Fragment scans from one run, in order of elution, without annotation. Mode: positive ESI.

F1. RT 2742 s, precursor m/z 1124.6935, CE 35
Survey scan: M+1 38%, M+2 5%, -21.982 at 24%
strong (>30%): 1066.5969
medium (5-30%): 995.6705 1065.8402 1106.5902
weak (<5%): 1067.6193

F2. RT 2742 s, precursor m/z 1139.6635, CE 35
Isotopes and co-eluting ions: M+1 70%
strong (>30%): 1081.5286 1121.5422
weak (<5%): 1010.4872 1053.5635 1082.5352

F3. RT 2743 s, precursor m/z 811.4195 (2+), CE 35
strong (>30%): 680.2194 736.7903 737.4968
medium (5-30%): 666.2121 680.9995 722.8359 723.4935 728.1483 788.6005 793.6541 995.5042 1066.5244 1164.5940 1165.5441 1166.6249 1222.5632
weak (<5%): 1065.5377 1221.5796 1223.4846

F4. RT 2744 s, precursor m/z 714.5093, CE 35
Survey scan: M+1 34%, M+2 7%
strong (>30%): 573.4151

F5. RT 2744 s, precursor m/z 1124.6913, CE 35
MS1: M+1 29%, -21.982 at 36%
strong (>30%): 1065.9961 1066.6580 1106.5433
medium (5-30%): 995.7085
weak (<5%): 1038.6030 1096.5610

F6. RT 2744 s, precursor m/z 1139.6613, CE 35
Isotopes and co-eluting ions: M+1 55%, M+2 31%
strong (>30%): 1081.5447 1121.5692
weak (<5%): 1010.4229

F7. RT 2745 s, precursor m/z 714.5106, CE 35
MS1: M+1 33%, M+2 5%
strong (>30%): 573.3683

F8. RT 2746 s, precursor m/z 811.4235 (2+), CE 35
strong (>30%): 680.2531 736.7747 737.5121
medium (5-30%): 666.1179 666.9299 680.9874 722.7742 728.1533 788.2955 788.9112 793.6173 995.4529 1066.6052 1164.6968 1165.5168 1222.5161

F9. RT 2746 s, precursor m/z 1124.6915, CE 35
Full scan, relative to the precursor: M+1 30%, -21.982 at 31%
strong (>30%): 1066.5762
medium (5-30%): 995.6311 1065.5905 1105.9554 1106.6953

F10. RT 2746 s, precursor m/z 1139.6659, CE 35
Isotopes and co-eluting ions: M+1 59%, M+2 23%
strong (>30%): 1081.4984 1121.5120
weak (<5%): 1010.4534

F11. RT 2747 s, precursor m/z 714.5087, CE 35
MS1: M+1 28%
strong (>30%): 573.3859

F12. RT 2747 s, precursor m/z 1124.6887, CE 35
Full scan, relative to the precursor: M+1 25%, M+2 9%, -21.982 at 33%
strong (>30%): 1066.6096
medium (5-30%): 995.5591 1065.7307 1106.6438
weak (<5%): 1105.9196

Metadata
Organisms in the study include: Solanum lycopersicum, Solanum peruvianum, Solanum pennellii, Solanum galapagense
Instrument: LTQ-FT (Thermo Fisher Scientific)
Sample: tissue: fruit; cultivar: LA0372; organism: Solanum peruvianum
Data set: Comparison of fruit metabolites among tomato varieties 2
